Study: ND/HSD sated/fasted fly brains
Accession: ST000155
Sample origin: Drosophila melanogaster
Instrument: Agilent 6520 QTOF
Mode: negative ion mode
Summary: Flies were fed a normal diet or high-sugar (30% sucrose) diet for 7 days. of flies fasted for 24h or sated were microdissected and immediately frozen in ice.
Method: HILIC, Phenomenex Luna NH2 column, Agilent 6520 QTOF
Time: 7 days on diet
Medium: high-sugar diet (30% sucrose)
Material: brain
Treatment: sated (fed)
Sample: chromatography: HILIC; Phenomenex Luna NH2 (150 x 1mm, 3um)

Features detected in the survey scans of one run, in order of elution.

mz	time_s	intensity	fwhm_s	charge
285.047	345	7.2e2	15	-
321.205	346	7.0e2	11	-
294.183	347	1.4e3	27	-
743.546	347	1.1e3	8	-
821.517	347	6.8e2	17	-
401.130	349	1.9e3	73	-
251.202	349	8.4e2	35	-
843.494	350	6.8e2	10	-
295.181	350	6.8e2	14	-
254.960	350	6.7e2	21	-
193.052	352	1.1e3	29	-
138.941	353	9.1e2	57	-
226.187	353	7.6e2	9	-
257.238	354	8.3e2	14	-
968.989	354	6.5e2	7	-
177.039	355	8.8e2	29	-
233.923	355	7.6e2	30	-
292.889	356	8.4e2	46	-
121.032	357	7.4e2	7	-
254.955	357	6.4e2	11	-
239.201	358	1.4e3	31	-
209.069	358	8.7e2	30	-
453.289	358	7.5e2	33	-
247.044	359	2.0e3	45	-
239.076	360	1.1e3	42	-
803.469	360	9.0e2	30	-
215.033	361	1.5e3	60	-
345.170	361	1.3e3	32	-
311.180	361	1.2e3	19	-
361.148	361	7.7e2	28	-
254.905	361	7.1e2	19	-
715.505	361	6.8e2	24	-
286.912	362	1.9e3	23	-
280.244	362	1.5e3	12	-
193.055	362	1.1e3	46	-
174.955	363	1.7e3	156	-
116.072	363	1.6e3	40	-
363.089	363	1.5e3	32	-
121.029	363	1.1e3	21	-
282.081	363	9.3e2	11	-
129.091	363	8.4e2	37	-
285.047	363	7.0e2	7	-
278.223	364	1.1e3	10	-
201.038	364	7.8e2	26	-
781.486	364	7.7e2	35	-
288.905	364	7.4e2	8	-
186.972	364	6.4e2	36	-
156.948	365	1.1e3	46	-
233.926	365	6.5e2	11	-
205.159	366	7.5e2	48	-
230.210	367	7.3e2	35	-
358.879	368	6.7e2	32	-
401.127	369	1.5e3	7	-
286.910	369	1.1e3	21	-
150.934	369	7.1e2	11	-
779.471	371	1.7e3	34	1
716.523	371	1.6e3	157	-
448.136	373	9.9e2	32	-
715.513	375	8.2e2	68	-
134.973	375	7.2e2	12	-
738.505	376	1.4e3	63	-
115.073	376	1.3e3	25	-
691.972	376	6.5e2	6	-
282.084	377	1.2e3	50	-
254.957	377	6.6e2	8	-
449.140	377	6.3e2	16	-
730.568	378	9.4e2	53	-
714.508	379	1.7e3	43	-
741.525	380	1.2e3	65	-
621.100	380	1.1e3	33	-
727.546	382	1.4e3	79	-
343.258	384	1.1e3	13	-
233.044	384	1.1e3	33	-
285.044	384	8.3e2	16	-
280.259	385	8.3e2	12	-
225.072	385	6.9e2	18	-
247.044	386	1.9e3	52	-
261.058	387	1.2e3	23	-
161.041	388	8.1e2	40	-
738.512	389	1.0e3	10	1
177.041	390	7.4e2	6	-
134.974	391	8.9e2	11	-
235.180	391	8.0e2	24	-
135.970	391	7.4e2	61	-
192.900	393	7.7e2	17	-
984.000	394	1.6e3	9	-
1031.980	394	7.7e2	31	-
1034.993	394	7.0e2	98	-
261.055	395	9.0e2	8	-
717.525	395	7.2e2	130	-
152.936	395	7.0e2	9	-
740.522	397	2.1e3	161	-
192.903	397	1.1e3	130	-
138.018	397	7.9e2	25	-
212.073	397	7.7e2	18	-
743.541	399	1.5e3	176	1
1030.019	399	7.3e2	13	-
285.099	400	1.8e3	111	-
712.489	400	6.9e2	72	-
232.028	401	6.6e2	24	-
739.505	402	6.3e2	18	-
138.939	403	7.4e2	13	-
156.948	405	1.2e3	17	-
729.562	406	1.6e3	149	-
233.044	407	8.9e2	17	-
270.879	408	1.3e3	76	-
115.067	409	1.2e3	25	-
285.045	409	7.6e2	43	-
712.493	410	8.4e2	20	-
213.187	410	8.2e2	10	-
210.919	411	1.4e3	17	-
261.059	411	9.7e2	5	-
730.570	412	7.3e2	22	-
177.039	415	1.0e3	28	-
343.260	416	1.9e3	48	-
148.043	419	1.5e3	55	-
138.942	419	8.2e2	42	-
292.889	420	9.0e2	8	-
271.082	420	7.1e2	16	-
253.020	420	6.4e2	20	-
156.946	421	9.7e2	10	-
94.980	422	7.0e2	12	-
659.511	423	6.6e2	79	-
741.525	425	9.8e2	69	-
714.506	427	1.4e3	111	-
210.925	428	1.5e3	7	-
738.507	428	1.0e3	63	-
233.046	429	1.1e3	17	-
233.924	430	7.5e2	21	-
254.902	431	6.3e2	7	-
247.043	432	2.0e3	8	-
1030.012	433	9.6e2	27	-
261.056	433	7.9e2	40	-
156.950	433	7.7e2	13	-
208.070	434	1.4e3	86	-
121.029	434	7.0e2	7	-
129.092	434	6.4e2	33	-
292.891	435	1.0e3	35	-
288.911	435	8.0e2	16	-
186.973	436	7.4e2	67	-
235.181	436	6.9e2	9	-
741.532	437	7.9e2	9	-
205.158	437	7.3e2	11	-
352.854	437	6.9e2	43	-
254.905	439	8.2e2	83	-
197.153	439	7.2e2	14	-
253.217	439	6.9e2	35	-
234.924	440	7.4e2	14	-
177.041	440	6.7e2	8	-
285.096	441	1.4e3	6	-
132.937	441	1.1e3	13	-
1000.924	442	1.9e3	111	-
691.974	442	1.4e3	16	-
233.924	442	8.5e2	9	-
706.994	442	6.7e2	44	-
286.908	443	1.3e3	12	-
210.922	445	1.5e3	18	-
729.559	445	1.2e3	20	-
727.991	446	7.0e2	23	-
120.039	448	7.9e2	11	-
254.957	448	6.8e2	18	-
249.028	450	1.3e3	13	-
185.154	451	1.5e3	19	-
210.924	452	1.9e3	23	-
284.264	452	6.8e2	9	-
687.543	453	1.2e3	34	-
691.977	453	1.0e3	8	-
293.179	454	7.1e2	9	-
121.028	455	6.7e2	18	-
234.918	456	7.4e2	14	-
310.898	456	7.2e2	48	-
336.895	457	1.4e3	9	-
134.972	457	8.4e2	54	-
727.545	459	1.1e3	44	-
292.894	459	8.5e2	7	-
281.247	459	8.1e2	7	-
270.881	460	1.2e3	54	-
249.031	461	1.1e3	20	-
293.176	462	8.9e2	11	-
281.251	463	7.2e2	13	-
234.921	463	7.2e2	23	-
285.046	464	8.1e2	20	-
253.021	466	7.5e2	28	-
120.036	468	8.1e2	9	-
730.569	469	6.7e2	94	-
292.891	470	7.2e2	8	-
261.059	472	7.2e2	8	-
352.852	473	6.5e2	7	-
206.010	474	7.1e2	14	-
715.514	474	6.8e2	32	-
119.976	475	9.7e2	11	-
121.029	475	8.1e2	29	-
235.181	476	9.4e2	53	-
209.069	477	7.1e2	41	-
325.019	477	6.3e2	28	-
691.972	478	1.1e3	23	-
983.995	479	1.6e3	5	-
261.057	479	8.6e2	73	-
120.039	479	7.1e2	18	-
233.044	481	1.4e3	41	-
285.042	482	7.6e2	9	-
215.042	482	6.5e2	12	-
249.030	483	1.2e3	11	-
170.042	483	7.6e2	18	-
210.926	486	1.8e3	11	-
134.972	487	9.4e2	20	-
293.178	488	6.5e2	18	-
286.910	489	1.3e3	9	-
199.169	489	1.1e3	9	-
741.530	489	8.5e2	11	-
177.039	489	7.5e2	33	-
234.924	490	7.2e2	8	-
120.037	491	6.8e2	21	-
138.939	492	8.6e2	58	-
325.023	494	7.3e2	20	-
281.247	495	7.7e2	19	-
186.971	495	6.7e2	25	-
206.010	496	1.2e3	32	-
180.034	496	1.2e3	11	-
997.007	498	9.6e2	10	-
205.159	499	6.6e2	61	-
249.034	503	1.2e3	5	-
958.972	504	9.6e2	8	-
88.041	504	9.4e2	55	-
1042.041	504	9.3e2	10	-
283.987	505	7.0e2	16	-
337.213	510	1.5e3	12	-
156.948	510	1.2e3	83	-
744.550	511	7.6e2	48	1
288.908	514	1.1e3	30	-
177.040	516	9.6e2	39	-
249.033	517	1.3e3	10	-
138.939	521	1.0e3	8	-
133.990	522	8.2e2	7	-
114.926	522	8.0e2	45	-
152.938	522	7.2e2	15	-
128.032	522	6.5e2	16	-
258.921	523	1.5e3	117	-
193.054	523	1.3e3	140	-
192.902	523	1.2e3	52	-
336.898	525	1.6e3	216	-
135.031	525	1.1e3	28	-
155.946	526	1.7e3	49	-
292.891	526	1.2e3	38	-
121.029	526	8.9e2	45	-
204.912	526	8.6e2	10	-
358.877	526	7.1e2	36	-
208.068	527	1.4e3	7	-
317.115	527	7.6e2	7	-
253.020	527	6.3e2	23	-
286.911	528	2.0e3	49	-
156.948	528	1.6e3	30	-
249.026	528	1.5e3	10	-
119.975	528	7.3e2	28	-
197.020	529	1.0e3	22	-
233.045	530	1.6e3	26	-
176.929	530	1.2e3	30	-
138.940	530	1.1e3	34	-
857.519	530	7.6e2	33	1
743.547	531	9.0e2	13	-
585.342	532	1.7e3	11	-
254.906	532	9.4e2	45	-
270.880	533	1.5e3	32	-
234.922	533	8.4e2	42	-
122.968	533	8.3e2	32	-
281.249	534	7.9e2	32	-
292.072	534	7.5e2	28	-
329.189	534	6.4e2	9	-
285.099	535	1.8e3	70	-
132.936	535	1.1e3	120	-
212.078	535	6.4e2	16	-
352.082	536	1.5e3	31	-
842.590	536	7.2e2	15	1
61.989	537	1.2e3	17	-
186.972	537	8.3e2	22	-
134.972	538	1.2e3	20	-
285.044	538	9.4e2	48	-
292.888	539	8.5e2	20	-
1000.926	541	1.9e3	12	-
120.037	541	1.3e3	10	-
691.977	541	1.2e3	12	-
1031.978	541	9.2e2	22	-
800.580	541	6.3e2	9	-
313.928	542	1.0e3	12	-
135.970	542	7.0e2	46	-
212.909	544	6.8e2	18	-
138.019	544	6.6e2	24	-
836.543	545	1.3e3	10	1
256.094	545	1.2e3	13	-
193.054	545	1.1e3	15	-
254.959	545	7.9e2	25	-
807.987	545	7.2e2	25	-
834.528	546	8.6e2	10	1
235.183	546	6.8e2	10	-
208.073	548	1.4e3	14	-
208.937	548	8.8e2	12	-
770.533	550	1.9e3	11	1
210.919	550	1.2e3	12	-
571.286	551	1.7e3	13	1
247.045	551	1.4e3	18	-
800.548	551	1.1e3	10	-
208.933	551	9.5e2	13	-
848.499	551	7.4e2	12	1
826.497	552	1.7e3	8	1
233.046	552	7.8e2	15	-
701.509	552	7.4e2	11	-
798.528	554	7.0e2	12	-
177.043	554	6.8e2	18	-
120.039	555	1.0e3	6	-
317.121	555	7.3e2	6	-
699.494	556	2.0e3	13	1
570.275	556	1.7e3	17	-
774.531	556	1.4e3	15	1
844.475	556	1.1e3	20	1
1042.036	556	6.6e2	12	-
697.480	559	1.9e3	17	1
281.249	560	1.4e3	22	-
253.216	560	7.1e2	42	-
181.068	561	1.1e3	17	-
695.463	563	2.1e3	12	1
842.453	563	1.2e3	10	1
279.232	563	9.1e2	14	-
202.050	565	8.0e2	16	-
770.501	566	1.4e3	19	1
235.181	566	1.3e3	24	-
842.463	567	1.0e3	29	-
171.100	567	6.6e2	20	-
771.509	569	6.6e2	8	-
840.442	570	1.2e3	20	1
694.454	570	9.4e2	15	-
277.216	570	6.5e2	16	-
149.986	571	1.3e3	21	-
768.479	571	1.1e3	11	-
838.437	571	1.0e3	19	1
796.455	573	1.2e3	23	-
796.446	574	1.4e3	17	-
691.435	574	1.1e3	17	1
794.442	574	9.7e2	15	1
183.011	574	6.7e2	18	-
836.425	574	6.6e2	11	1
352.851	574	6.4e2	11	-
115.076	576	1.5e3	27	-
242.077	577	9.7e2	8	-
728.557	577	8.9e2	4	-
731.472	578	1.6e3	12	-
776.447	578	1.6e3	12	1
249.034	578	1.5e3	17	-
270.881	578	1.1e3	37	-
339.031	578	7.5e2	13	-
1002.921	579	1.5e3	89	-
691.974	579	1.1e3	56	-
693.444	579	7.5e2	9	-
1042.046	579	6.5e2	31	-
235.181	581	7.2e2	48	-
336.898	582	1.1e3	33	-
254.902	582	7.8e2	51	-
483.119	582	7.6e2	18	-
171.005	582	7.0e2	15	-
824.484	582	6.9e2	16	-
233.045	583	1.1e3	33	-
234.922	583	9.8e2	8	-
134.971	583	9.1e2	24	-
204.912	583	8.5e2	9	-
364.888	583	6.8e2	7	-
325.021	584	8.5e2	14	-
726.543	584	7.4e2	37	-
728.450	585	1.8e3	13	1
740.524	586	6.4e2	55	-
254.959	588	7.8e2	34	-
208.071	589	9.9e2	12	-
539.137	589	9.7e2	32	-
288.908	590	1.6e3	28	-
310.899	590	8.9e2	32	-
188.938	590	7.5e2	27	-
212.912	590	7.3e2	9	-
325.018	591	8.6e2	20	-
121.030	591	7.6e2	19	-
364.887	592	7.8e2	17	-
214.912	593	7.8e2	10	-
1042.034	594	6.9e2	13	-
292.888	595	1.1e3	14	-
254.906	595	8.5e2	19	-
1030.013	595	8.5e2	107	-
742.537	596	9.3e2	91	-
285.099	597	1.4e3	72	-
233.923	597	1.1e3	51	-
180.065	597	8.9e2	14	-
254.957	598	8.9e2	7	-
204.912	598	6.3e2	7	-
728.557	599	1.1e3	53	-
134.973	599	8.6e2	4	-
241.975	600	1.1e3	6	-
210.926	601	1.5e3	19	-
292.893	601	1.1e3	5	-
628.175	602	8.2e2	23	-
121.029	603	9.5e2	12	-
177.042	603	7.8e2	4	-
181.966	604	1.5e3	25	-
150.936	604	7.8e2	14	-
292.988	604	6.8e2	13	-
